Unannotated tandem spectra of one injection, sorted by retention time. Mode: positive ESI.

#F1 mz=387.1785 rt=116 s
69.024:54 77.030:621 79.045:427 91.044:80 93.059:65 103.042:153 105.058:999 106.061:57

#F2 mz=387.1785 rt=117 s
57.063:40 69.025:47 77.030:452 79.045:365 91.044:50 103.042:207 105.058:999 106.062:101

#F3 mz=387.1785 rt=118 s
51.016:44 77.030:400 79.045:353 80.049:56 91.044:46 103.042:214 105.058:999 106.059:60

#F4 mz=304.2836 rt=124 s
55.047:124 56.043:999 57.046:205 57.062:465 58.005:77 58.060:110 60.035:98 74.047:210 88.068:406 165.050:74

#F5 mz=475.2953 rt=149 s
57.080:999 58.083:84 77.052:386 91.070:257 95.064:179 117.090:69 152.087:72 153.094:126 215.061:91 251.089:238

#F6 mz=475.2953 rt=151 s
55.063:55 57.079:999 58.083:91 77.052:306 91.071:181 95.063:93 132.117:57 152.091:84 153.093:67 251.088:175

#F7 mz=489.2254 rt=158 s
77.031:106 79.046:175 91.045:81 103.043:66 105.060:999 106.062:123 119.037:50

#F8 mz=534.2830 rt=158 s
55.049:88 69.025:72 79.045:83 83.041:69 85.021:52 93.061:129 103.044:68 105.059:999 106.062:121 119.036:92

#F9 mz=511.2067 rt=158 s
55.049:393 57.064:511 58.067:184 67.047:173 69.065:118 70.036:103 70.057:999 71.078:480 88.066:337 102.081:171

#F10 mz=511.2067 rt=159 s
57.063:999 70.056:526 71.078:374 81.060:120 85.089:257 88.069:196 107.046:159 131.057:116 314.133:132 340.329:152

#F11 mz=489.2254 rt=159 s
77.030:125 79.046:120 91.045:59 103.043:56 105.059:999 106.063:87

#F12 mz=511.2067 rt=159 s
55.048:418 57.063:999 58.059:165 70.056:516 71.078:371 73.018:256 77.028:143 81.060:271 88.011:158 88.066:621

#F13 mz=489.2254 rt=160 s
77.038:139 79.053:133 91.053:77 103.053:66 105.069:999 106.072:69

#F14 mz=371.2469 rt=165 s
157.088:159 158.095:52 182.094:110 184.110:175 325.170:56 339.184:999 340.186:297

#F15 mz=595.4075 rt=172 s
204.079:311 205.087:664 206.090:341 221.104:519 233.084:366 234.085:364 250.100:271 275.114:446 276.122:999 277.129:310

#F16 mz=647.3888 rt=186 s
55.052:396 58.074:177 105.066:999 119.045:538 135.075:369 178.078:197 195.087:264 304.186:147 357.187:170 391.006:402

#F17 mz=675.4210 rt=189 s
69.032:358 83.049:341 107.083:871 111.045:305 112.045:393 120.083:283 134.095:282 135.082:377 174.122:999 198.120:419

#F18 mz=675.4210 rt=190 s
105.069:507 107.087:992 119.088:999 121.063:309 133.099:429 144.077:266 174.126:830 198.126:511 204.168:311 239.113:290

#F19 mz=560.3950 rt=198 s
209.105:520 210.111:874 220.109:619 233.111:999 235.120:773 247.120:747 248.121:604 251.117:571 261.135:700 263.116:732

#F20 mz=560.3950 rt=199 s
57.069:999 144.076:657 167.071:724 206.090:702 210.112:639 219.100:683 221.106:664 235.123:666 247.123:758 263.115:777

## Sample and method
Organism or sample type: Antarctic bacteria
Acquired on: Agilent QTOF
Medium: ES
Dataset: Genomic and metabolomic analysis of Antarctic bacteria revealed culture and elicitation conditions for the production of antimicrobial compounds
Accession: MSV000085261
